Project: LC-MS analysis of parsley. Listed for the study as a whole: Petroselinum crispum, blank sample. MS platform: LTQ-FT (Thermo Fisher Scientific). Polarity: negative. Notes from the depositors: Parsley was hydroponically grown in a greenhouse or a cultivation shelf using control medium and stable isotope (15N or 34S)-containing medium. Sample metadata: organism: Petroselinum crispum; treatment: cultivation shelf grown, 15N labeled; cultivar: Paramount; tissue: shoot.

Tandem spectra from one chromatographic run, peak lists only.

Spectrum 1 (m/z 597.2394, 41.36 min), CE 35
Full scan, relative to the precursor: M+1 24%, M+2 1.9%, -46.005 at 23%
332.9421:180 361.3714:421 387.0468:370 389.4023:209 417.4675:293 425.0992:220 429.2661:202 447.2935:472 463.0262:217 465.1532:513 477.1973:203 503.3318:143 506.5662:244 536.5421:194 551.4116:154 553.4492:547 578.5994:383 579.3765:999

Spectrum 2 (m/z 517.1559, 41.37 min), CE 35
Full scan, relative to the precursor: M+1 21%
399.1667:669 417.2298:215 459.3105:58 473.2723:999 499.2350:639

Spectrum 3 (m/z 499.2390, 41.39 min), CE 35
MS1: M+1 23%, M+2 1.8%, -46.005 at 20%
453.2754:999 463.3665:24

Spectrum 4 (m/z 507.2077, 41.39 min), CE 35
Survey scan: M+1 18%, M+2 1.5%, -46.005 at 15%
347.2628:33 462.2668:91 463.3406:999 491.3674:27

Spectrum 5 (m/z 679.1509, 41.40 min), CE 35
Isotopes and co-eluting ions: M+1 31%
323.2055:192 361.2403:120 431.1973:587 469.3006:147 473.3251:780 503.4709:676 513.2905:136 523.1872:328 535.4324:185 583.3144:124 589.2100:526 601.4065:138 603.3568:200 633.0344:360 634.4199:200 635.1237:121 659.9680:157 661.4047:999

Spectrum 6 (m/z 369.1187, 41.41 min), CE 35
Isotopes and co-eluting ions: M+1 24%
113.0134:28 143.0848:20 146.9474:999 160.8780:56 165.0463:233 309.2293:139 323.2492:36 327.2703:321 351.1054:22

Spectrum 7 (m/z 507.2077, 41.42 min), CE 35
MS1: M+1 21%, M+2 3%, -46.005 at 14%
347.3237:32 461.3921:24 462.4196:233 463.3138:999 491.3978:21

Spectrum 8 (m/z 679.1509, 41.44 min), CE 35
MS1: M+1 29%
199.1032:58 357.2197:449 361.2305:115 433.2669:374 459.1703:95 473.1879:117 475.3964:55 487.4651:67 504.7711:126 505.4404:889 519.2350:999 523.3184:448 591.4338:86 619.5875:97 621.4628:233 637.4955:85 662.6226:93 663.4919:355

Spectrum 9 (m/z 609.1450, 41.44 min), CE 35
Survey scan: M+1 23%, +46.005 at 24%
229.0048:27 255.1451:52 257.1168:75 271.1519:239 283.1934:27 284.1771:225 285.0931:999 327.1818:130 357.1852:21 447.2483:75 590.2435:26 591.3995:39

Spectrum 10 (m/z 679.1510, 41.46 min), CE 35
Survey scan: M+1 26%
271.0504:110 283.2038:125 311.1943:102 361.3127:108 362.2623:111 431.2109:669 447.1671:94 473.2297:787 480.9553:135 503.4072:786 517.2609:401 531.6118:125 535.3776:204 575.3782:142 602.2999:101 635.3727:486 647.2441:354 661.3837:999

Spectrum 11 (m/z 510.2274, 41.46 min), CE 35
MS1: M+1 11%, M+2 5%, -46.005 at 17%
299.7017:24 347.1495:55 348.2595:47 394.4324:48 412.1594:23 430.2183:21 462.1958:25 464.3608:999 466.3173:21 472.7923:20 491.3856:83 492.3615:87

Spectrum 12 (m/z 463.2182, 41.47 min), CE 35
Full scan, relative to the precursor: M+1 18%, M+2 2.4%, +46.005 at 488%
143.0050:112 149.0446:999 178.9690:277 191.0134:519 233.0425:133 251.0817:141 275.0748:91 283.2122:302 293.1780:639 301.2477:613 303.2319:178 313.1137:91 329.2325:108 331.1935:530 340.8358:124 401.3450:121 417.2237:327 445.3889:110

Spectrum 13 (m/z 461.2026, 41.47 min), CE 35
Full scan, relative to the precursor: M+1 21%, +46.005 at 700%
130.9476:36 148.9442:192 161.0081:115 178.8400:32 191.0466:128 220.9593:80 226.9037:36 233.0976:275 235.1245:98 293.1118:999 299.1277:60 310.9089:93 329.1989:406 367.2388:827 415.3542:572 417.1644:35 443.3199:183 446.3007:38

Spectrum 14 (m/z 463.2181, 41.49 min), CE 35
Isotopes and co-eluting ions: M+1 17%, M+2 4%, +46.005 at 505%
143.0108:372 149.0094:999 179.0708:204 191.0069:720 220.8810:168 233.1999:172 251.1109:159 283.2069:199 293.1136:632 294.1606:181 301.1227:573 311.2467:169 330.3492:291 331.2894:881 375.2168:164 377.4198:129 416.4210:227 417.0743:236

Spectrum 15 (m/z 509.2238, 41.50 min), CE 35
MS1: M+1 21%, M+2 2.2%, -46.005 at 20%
348.2576:117 380.1689:30 420.4657:21 423.1246:32 423.9904:48 463.6691:174 464.3076:999 466.1598:87 472.5339:37 491.4435:59 492.4456:58

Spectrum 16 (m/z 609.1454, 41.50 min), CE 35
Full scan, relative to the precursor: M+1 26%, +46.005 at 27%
229.1080:26 255.0725:43 257.1396:50 271.1454:171 284.0257:175 285.0655:999 327.1698:169 357.1672:24 447.2593:63 590.4299:28 591.4455:34

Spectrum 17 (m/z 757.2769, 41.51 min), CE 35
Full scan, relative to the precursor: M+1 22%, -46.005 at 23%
325.2808:120 386.8919:106 431.2856:107 480.9709:118 542.6445:80 581.5436:517 595.1364:134 621.5092:88 623.3179:133 635.3603:237 667.4782:113 671.2921:87 679.5585:221 695.6437:125 712.6672:136 713.3727:641 738.5383:174 739.3963:999

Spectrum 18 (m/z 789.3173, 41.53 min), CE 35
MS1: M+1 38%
325.1407:999 326.2468:158 497.3619:66 513.1922:54 577.5248:49 609.2455:83 616.0118:71 625.3828:61 627.3539:463 636.2892:73 691.7386:57 725.3280:94 726.3309:53 744.4632:496 745.4765:301 757.7083:50 770.5698:99 771.4743:183

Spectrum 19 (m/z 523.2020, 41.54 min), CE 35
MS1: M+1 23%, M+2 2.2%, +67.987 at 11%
155.1163:38 199.0847:365 229.1003:25 241.1811:44 270.9782:61 301.1246:152 361.2480:999 505.4096:36

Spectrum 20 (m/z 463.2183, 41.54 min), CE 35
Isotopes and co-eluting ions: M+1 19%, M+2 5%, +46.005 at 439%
130.8968:102 148.8576:999 161.0594:166 191.1279:323 220.9411:56 250.9524:130 283.1546:56 293.1664:198 301.2477:378 319.2102:62 331.2015:290 368.2075:82 402.3155:75 403.3050:63 415.2898:75 416.4146:110 417.2729:119 445.3503:102

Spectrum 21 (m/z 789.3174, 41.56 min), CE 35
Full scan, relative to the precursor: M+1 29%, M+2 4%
289.1285:67 325.2315:999 326.2012:99 327.2115:48 335.0679:58 463.3092:174 607.3444:105 625.3874:68 627.4587:379 651.0603:61 666.7216:59 669.2124:75 698.3598:59 703.2411:60 743.5422:69 744.5026:331 745.4695:347 771.3781:232

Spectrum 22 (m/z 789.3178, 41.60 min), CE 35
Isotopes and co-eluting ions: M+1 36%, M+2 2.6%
313.0528:39 325.2354:999 326.0129:64 463.2988:40 465.3828:40 519.1805:62 609.3626:43 627.4174:474 659.4543:44 666.2348:63 667.6029:75 668.7193:50 701.4968:49 744.3640:170 745.4067:196 755.4929:49 770.3817:57 771.5732:179

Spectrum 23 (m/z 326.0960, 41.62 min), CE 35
96.9553:31 100.9603:152 101.9941:50 112.8960:108 114.0407:37 118.9900:467 120.0216:460 143.8958:33 158.9955:69 160.1759:52 161.0375:477 162.0288:228 163.0310:875 164.0286:999

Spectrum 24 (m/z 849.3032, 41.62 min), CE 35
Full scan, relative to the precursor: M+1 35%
325.2265:64 433.1642:45 447.1348:23 523.2801:999 525.5799:23 571.2050:20 687.3946:110 733.3279:30 788.2702:25 804.4927:61 805.4203:39 831.0926:21

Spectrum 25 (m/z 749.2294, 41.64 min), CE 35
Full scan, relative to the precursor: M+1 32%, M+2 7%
325.1315:999 399.2362:24 587.1605:105 704.2331:41 705.3298:68 711.8783:28 731.2531:70

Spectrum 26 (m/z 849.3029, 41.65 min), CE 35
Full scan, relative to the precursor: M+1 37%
325.1441:194 432.9954:33 447.3416:49 505.3462:48 515.0929:99 523.3287:999 524.1014:39 624.3600:32 673.0457:65 711.3674:57 729.2279:34 804.5231:108 805.3710:117 812.8076:59 818.1345:61 830.3660:47 831.3544:93 832.2471:48

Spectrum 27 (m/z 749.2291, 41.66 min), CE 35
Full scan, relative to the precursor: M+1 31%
325.1570:999 455.0679:23 563.3299:21 587.3211:36 705.3505:115 731.3619:47

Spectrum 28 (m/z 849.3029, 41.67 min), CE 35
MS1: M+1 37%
325.1282:281 447.3528:118 471.1911:74 515.2379:93 523.2574:999 524.2334:415 525.4158:90 526.3103:87 600.2534:84 602.1153:104 687.2747:189 763.4752:99 764.3068:253 805.2940:241 806.4684:120 819.5637:92 829.3920:108 831.1505:78

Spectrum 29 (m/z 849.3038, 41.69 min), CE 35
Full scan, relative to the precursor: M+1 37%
325.2332:123 395.2437:30 447.2156:55 501.0703:27 515.2246:87 521.2339:47 523.2562:999 553.7148:24 668.4655:53 701.6666:24 731.5715:36 762.2077:29 786.3510:26 787.1557:72 804.7866:83 805.5611:54 830.5975:67 831.2371:67

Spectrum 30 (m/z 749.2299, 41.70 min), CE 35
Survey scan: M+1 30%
325.2178:999 399.0170:46 417.0875:25 439.2329:26 547.1246:23 563.2723:30 569.2686:42 587.1655:152 605.3262:26 661.3628:21 689.6716:24 705.2604:74 712.5250:31 713.3746:30 730.4202:57 731.3934:97

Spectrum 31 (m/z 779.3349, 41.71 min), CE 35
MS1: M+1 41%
325.2488:999 534.9711:113 597.6334:122 603.3236:196 615.2408:384 617.3470:352 663.4478:126 688.4847:327 693.2265:155 707.0961:121 718.5428:140 719.4547:522 734.0182:113 735.3780:356 743.4495:296 747.0142:157 761.2352:970 762.2814:92

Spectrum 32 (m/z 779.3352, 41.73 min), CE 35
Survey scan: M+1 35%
325.2148:999 327.3128:44 563.2277:49 571.3148:61 603.4550:222 615.1552:323 616.5047:66 617.4335:132 635.3365:49 657.4120:40 689.3500:54 691.4713:41 718.3023:55 719.5987:79 725.3199:44 741.5640:100 743.3751:146 761.2589:202

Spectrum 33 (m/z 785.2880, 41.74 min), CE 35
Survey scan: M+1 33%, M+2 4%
325.1721:999 329.1996:241 458.0232:212 461.1268:455 517.4210:475 579.4638:333 591.4781:207 609.4738:788 619.3257:204 645.7272:312 723.1636:716 725.2062:201 731.2231:269 737.5136:410 740.3049:637 741.3783:794 766.1119:602 767.2758:422

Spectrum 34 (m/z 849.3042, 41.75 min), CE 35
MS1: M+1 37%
325.2631:204 326.1506:139 347.4062:273 440.2109:341 523.2238:870 524.2329:524 541.6331:123 641.3140:208 647.2763:176 686.1876:148 689.3219:274 702.5402:122 759.1072:126 764.2387:999 783.3943:366 805.5275:131 827.5589:254 831.4100:180

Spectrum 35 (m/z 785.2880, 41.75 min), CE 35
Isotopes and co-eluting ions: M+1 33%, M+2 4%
261.0554:152 325.1678:805 461.3381:233 523.5905:144 537.2118:158 593.4014:240 611.4595:332 625.4167:437 671.7807:106 689.2297:141 697.3471:584 715.6062:192 723.2089:203 743.3215:999 751.0374:174 767.4457:355 768.9449:608 769.5761:423

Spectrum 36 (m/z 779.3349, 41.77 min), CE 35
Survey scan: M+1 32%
309.3192:71 325.0652:999 453.0911:126 603.6142:188 615.2455:187 616.3409:229 617.1792:154 657.3996:65 688.7563:135 691.5084:99 717.3990:116 718.2953:310 719.3583:322 734.3026:89 735.4519:259 743.6172:79 760.4844:71 761.4874:133

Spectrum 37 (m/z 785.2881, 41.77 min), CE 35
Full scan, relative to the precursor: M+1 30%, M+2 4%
283.9678:321 299.1822:831 325.2111:629 457.3823:418 458.9993:554 526.2546:623 575.3148:481 595.3713:659 605.4961:586 609.3795:940 612.7288:314 619.4855:455 623.4385:999 665.2867:518 695.3281:380 705.4620:310 765.4695:500 767.2870:796

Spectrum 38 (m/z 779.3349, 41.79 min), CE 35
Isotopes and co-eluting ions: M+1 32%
325.3481:365 326.0086:107 400.2352:165 570.3873:57 583.4455:106 591.8049:51 604.1404:999 614.6016:41 616.4473:142 617.8962:63 664.7294:138 692.5574:234 694.6730:215 716.4042:126 732.2722:213 744.6318:175 762.2018:160 762.8263:94

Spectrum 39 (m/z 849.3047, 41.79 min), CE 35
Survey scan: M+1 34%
325.2245:435 426.2037:98 447.2501:259 471.4059:95 515.1543:140 523.3424:999 524.5732:303 619.1923:188 630.5696:114 673.3871:111 687.5217:374 690.5671:81 707.3192:150 763.5172:128 764.3119:565 787.6735:112 805.5532:280 831.4818:371

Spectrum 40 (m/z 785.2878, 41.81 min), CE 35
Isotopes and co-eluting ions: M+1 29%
284.1781:192 299.0203:244 369.4378:574 457.3189:820 461.1411:183 558.9122:323 569.5153:182 575.6854:239 601.1588:609 605.2762:236 609.3524:586 623.3450:627 637.3959:302 663.5420:396 677.3861:247 737.3719:430 741.3457:999 767.2433:927

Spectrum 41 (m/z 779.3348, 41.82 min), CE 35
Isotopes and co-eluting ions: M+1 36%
326.3655:380 417.4547:144 447.8843:129 559.2493:208 585.4830:301 594.4113:121 604.2604:999 615.9498:110 630.3074:172 631.9692:310 650.2919:184 660.3359:136 693.8026:269 736.4273:113 742.6884:141 744.4697:441 761.4775:305 762.3909:192

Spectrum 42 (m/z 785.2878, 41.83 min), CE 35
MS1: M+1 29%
325.2392:301 361.1118:141 369.1001:90 449.4255:109 461.3793:321 579.2099:209 597.2637:135 611.5787:102 625.7842:242 653.4886:102 661.2009:223 699.2214:171 715.3419:126 727.6812:188 739.4948:143 743.2245:375 767.3106:280 769.3991:999

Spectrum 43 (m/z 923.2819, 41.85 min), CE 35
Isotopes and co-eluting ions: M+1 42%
325.0645:924 326.0410:391 521.4335:425 580.4564:423 596.2618:571 629.3677:347 692.5358:404 738.3272:383 747.6103:692 761.7746:723 793.3012:989 833.2877:378 842.6317:775 844.2794:391 877.8483:360 878.7502:814 904.4064:439 905.3425:999

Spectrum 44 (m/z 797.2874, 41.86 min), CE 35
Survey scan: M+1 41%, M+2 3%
379.2003:214 427.1056:146 471.4532:110 620.8874:215 633.2864:184 635.1982:164 651.3529:231 675.3928:200 676.3110:112 677.4026:290 710.1417:98 711.3745:723 716.1738:132 752.2781:209 753.4512:999 765.2051:91 778.3820:150 779.4200:355

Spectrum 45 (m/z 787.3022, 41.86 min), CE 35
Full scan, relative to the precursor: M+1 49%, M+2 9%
325.1769:408 375.2042:110 387.3754:75 457.2070:80 461.4034:300 579.4824:67 597.6185:89 606.1243:124 607.1848:89 611.5873:269 637.4249:69 665.6610:62 689.2935:92 711.3504:153 727.5261:72 743.3712:171 767.1314:223 769.5344:999

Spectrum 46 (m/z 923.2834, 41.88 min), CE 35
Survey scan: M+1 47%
527.3223:347 563.3074:308 569.4087:221 585.0842:278 596.4222:268 597.1826:189 599.2188:460 629.3477:225 743.5330:475 761.2989:999 775.1693:330 800.2348:779 833.3152:222 873.8928:531 878.0800:448 879.2870:539 904.2122:542 905.5529:548

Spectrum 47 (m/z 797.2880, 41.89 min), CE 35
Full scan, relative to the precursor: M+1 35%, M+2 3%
325.2523:70 491.0856:52 585.3848:62 620.7250:111 633.5857:180 651.6530:85 675.2681:114 677.5284:99 691.2945:57 709.9100:98 711.3013:431 717.3863:78 749.3737:55 752.4708:93 753.4156:999 764.0298:54 777.0608:105 779.2883:205

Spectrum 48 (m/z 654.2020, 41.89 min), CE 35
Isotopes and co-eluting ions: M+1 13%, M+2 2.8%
318.3105:241 362.2118:358 457.2183:352 490.3220:254 509.2511:603 523.0451:379 524.2523:336 545.4850:411 549.3040:290 551.7198:220 566.2000:330 593.4919:263 596.2902:382 600.6172:224 610.2112:315 624.5899:230 635.7052:999 636.5214:380

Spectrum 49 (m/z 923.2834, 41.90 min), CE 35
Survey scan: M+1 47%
326.1735:171 331.2668:141 370.1206:184 526.9733:170 596.3250:222 598.2526:713 599.2346:187 698.2282:154 760.5576:223 762.1935:999 774.5192:419 789.6149:145 804.3478:156 838.3001:204 850.2280:216 880.5190:542 887.5263:139 908.7414:166

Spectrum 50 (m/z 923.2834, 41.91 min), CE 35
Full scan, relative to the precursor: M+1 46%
273.1405:234 325.0919:349 532.9698:163 595.2618:178 603.3128:352 674.6848:294 679.0790:187 759.1542:166 761.2429:585 792.9161:586 811.7432:164 833.5703:198 834.9562:292 841.8636:233 878.2418:249 879.3155:999 887.0105:338 905.2158:655

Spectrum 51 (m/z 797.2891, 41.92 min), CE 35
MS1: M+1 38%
284.1843:79 325.2352:60 367.2837:132 379.0416:162 427.2437:329 573.4993:76 621.4992:159 633.1245:136 677.6100:177 710.2266:920 711.2802:461 716.7336:65 719.4700:77 753.1099:999 753.7408:212 761.3949:155 765.7239:111 779.2658:108

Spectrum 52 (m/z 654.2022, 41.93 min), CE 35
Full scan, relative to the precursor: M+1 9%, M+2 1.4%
275.2415:205 326.1285:290 415.2249:215 418.4680:236 490.2023:367 491.1473:448 492.0478:249 528.0021:228 573.5276:198 576.5500:236 594.4706:210 610.5839:299 618.4400:231 621.5228:350 623.1441:474 626.5516:182 635.2765:543 636.4516:999

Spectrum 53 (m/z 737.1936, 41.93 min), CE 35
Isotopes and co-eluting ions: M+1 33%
283.0576:66 294.3332:70 309.1895:615 324.1766:443 327.1771:380 339.1733:999 379.2308:122 487.0908:123 561.3113:116 573.4012:158 575.3815:192 593.3454:125 617.2634:168 645.1208:184 677.4362:92 683.2783:111 693.2668:384 719.2894:238

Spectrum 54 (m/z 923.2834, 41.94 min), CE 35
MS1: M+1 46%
450.0082:367 582.3964:316 598.2855:999 615.1500:500 671.4280:421 685.8179:518 687.4744:313 748.4357:939 761.0586:442 762.4584:907 769.2109:420 793.3660:518 818.5206:321 843.2389:308 878.2100:348 879.4041:482 880.2991:542 905.2864:758

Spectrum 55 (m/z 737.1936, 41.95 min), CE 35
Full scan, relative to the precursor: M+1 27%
285.0424:255 297.1787:211 309.1492:346 327.1221:695 339.2724:999 411.1846:131 417.0558:129 487.1681:146 525.8758:155 561.3094:655 575.5049:206 645.3361:479 647.3109:128 657.4103:149 659.7125:130 663.3314:159 693.2084:383 719.4814:310

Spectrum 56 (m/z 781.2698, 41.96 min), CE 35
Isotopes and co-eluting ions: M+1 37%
325.1639:999 326.2166:50 455.7563:66 491.2566:130 542.1553:60 563.3611:120 586.0054:104 604.5708:82 605.4820:136 618.4671:55 686.9188:78 692.3273:105 695.4276:75 719.2076:185 733.6525:71 737.3461:831 763.3596:181 771.4708:54

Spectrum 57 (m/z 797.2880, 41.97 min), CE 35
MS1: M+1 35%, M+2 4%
298.9951:305 324.7067:161 325.3342:318 407.1829:108 429.1753:199 473.3473:181 577.1579:146 595.3820:287 618.3851:148 623.3593:507 637.1701:999 673.4394:119 677.6255:289 711.5297:243 745.4026:188 748.8559:127 755.5490:223 781.4860:210

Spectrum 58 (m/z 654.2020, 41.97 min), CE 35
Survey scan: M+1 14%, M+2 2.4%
325.3615:160 326.2327:684 328.1516:472 456.4695:177 464.5055:247 477.2892:302 508.3510:150 532.7310:368 556.4267:231 575.6099:283 576.6678:159 592.1923:248 593.7268:435 594.4658:144 610.5397:341 611.3107:212 635.7833:999 636.3949:848

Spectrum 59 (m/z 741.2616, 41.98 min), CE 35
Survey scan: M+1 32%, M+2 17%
325.2278:426 347.0147:67 415.1047:52 491.3226:71 505.2669:58 529.5500:119 561.3240:84 565.4937:282 579.2685:169 601.3533:54 619.2788:216 669.3264:59 681.3957:278 697.3621:999 699.3925:104 705.5305:142 722.6214:176 723.4315:337

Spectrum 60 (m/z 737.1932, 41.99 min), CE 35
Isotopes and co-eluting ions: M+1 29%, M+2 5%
295.3087:329 309.2849:518 312.2354:204 324.0740:243 327.1006:597 339.1893:494 379.0950:239 410.7432:202 561.5259:287 575.4312:483 593.4677:417 645.3062:392 651.2895:210 691.1934:247 693.4944:999 718.8295:371 719.5385:549 727.9400:252

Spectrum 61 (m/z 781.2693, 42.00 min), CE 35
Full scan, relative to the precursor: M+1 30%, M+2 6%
325.1245:999 326.3338:71 531.1462:26 602.3238:27 604.3732:28 605.4471:40 619.4761:72 660.8242:50 691.4616:35 692.4606:43 695.2636:27 719.5263:68 733.2346:23 736.0637:50 737.3061:978 743.5710:24 744.4922:59 763.3151:59

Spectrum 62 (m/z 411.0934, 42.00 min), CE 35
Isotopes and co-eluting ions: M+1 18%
228.9277:22 367.1987:999

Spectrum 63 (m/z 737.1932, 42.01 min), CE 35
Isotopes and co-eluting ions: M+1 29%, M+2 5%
248.1507:146 251.0765:95 307.1054:109 309.3250:91 327.2203:174 371.1440:98 489.9562:146 561.1819:91 562.4643:99 616.2179:154 626.8907:128 644.1521:190 645.3858:199 646.4429:309 694.4449:271 702.2863:259 719.4700:999 720.5115:107

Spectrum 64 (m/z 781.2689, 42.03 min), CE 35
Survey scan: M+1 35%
325.1724:999 607.1868:22 693.2235:43 719.2206:33 737.2596:565 762.5874:33 763.3262:37

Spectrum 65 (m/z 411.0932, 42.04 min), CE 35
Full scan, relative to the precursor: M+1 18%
119.0279:34 153.1124:32 241.1659:43 256.9933:83 333.3907:32 350.2496:21 367.2510:999 393.2789:24

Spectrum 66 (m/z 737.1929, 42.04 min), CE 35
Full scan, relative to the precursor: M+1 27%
309.2817:325 339.1437:214 340.3647:299 368.1271:341 410.7256:230 412.2184:487 485.3294:220 487.3793:226 561.3303:865 575.5550:592 585.5176:242 628.6479:258 646.4269:354 663.5887:395 676.7048:220 694.0366:999 719.4777:743 720.5773:650

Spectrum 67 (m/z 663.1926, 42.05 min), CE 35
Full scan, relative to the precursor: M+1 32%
190.9993:92 275.0808:33 290.7493:26 325.2426:76 337.1389:999 484.0053:32 487.3823:703 497.2440:22 501.1928:33 529.1860:39 541.3322:35 591.3400:98 603.4196:39 617.6761:41 619.3632:372 633.4777:50 638.2939:47 645.1975:453

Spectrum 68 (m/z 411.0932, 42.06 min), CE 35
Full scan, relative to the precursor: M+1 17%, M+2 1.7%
207.0094:58 220.9463:22 225.1259:21 241.2218:21 325.2409:32 363.3847:60 367.2466:999 393.1935:30

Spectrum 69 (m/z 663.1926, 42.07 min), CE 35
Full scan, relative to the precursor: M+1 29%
190.9581:44 307.2985:153 337.1538:999 393.3751:73 395.0074:74 459.5205:51 469.2606:56 487.4495:888 529.6154:62 551.7126:52 591.3874:50 600.9904:52 603.5012:79 619.2531:525 627.4901:42 630.8902:44 644.5550:92 645.3781:404

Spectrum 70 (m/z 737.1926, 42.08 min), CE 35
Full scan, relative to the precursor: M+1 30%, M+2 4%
340.3058:230 561.6750:425 562.5009:374 579.5560:397 601.5461:271 622.5842:236 627.7462:164 644.5995:177 646.5814:315 658.4450:215 663.1873:179 664.4451:325 692.0822:176 693.7552:323 694.4644:678 706.4294:247 719.4435:999 720.2902:995

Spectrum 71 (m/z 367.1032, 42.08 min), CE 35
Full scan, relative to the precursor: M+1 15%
117.0132:35 118.9420:999 163.0118:63 187.1385:23 191.0583:109 202.9739:38 307.0958:181

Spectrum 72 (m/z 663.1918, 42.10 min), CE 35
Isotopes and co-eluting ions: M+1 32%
415.4061:257 421.3313:280 426.8808:882 451.4745:43 455.2800:105 487.2252:999 487.8511:215 499.2695:54 516.2789:50 517.0433:200 573.6553:73 587.5336:112 589.5419:132 591.4825:136 603.1957:58 627.6190:101 645.2983:511

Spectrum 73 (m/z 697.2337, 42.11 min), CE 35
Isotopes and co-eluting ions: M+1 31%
338.2414:61 339.3804:77 357.3965:117 403.1017:64 451.2635:48 489.2336:105 505.1068:46 509.8792:86 516.4568:59 517.3882:159 521.6351:82 611.1506:44 647.3582:68 653.2416:54 665.2197:191 667.4876:129 678.3755:999 679.3002:524

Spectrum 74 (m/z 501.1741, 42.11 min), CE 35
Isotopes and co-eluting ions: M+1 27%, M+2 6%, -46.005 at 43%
347.1603:23 369.2764:26 383.2323:115 401.1039:31 413.3065:22 439.2977:28 441.2874:37 455.2150:999 457.2816:319 465.2992:30 483.1827:206
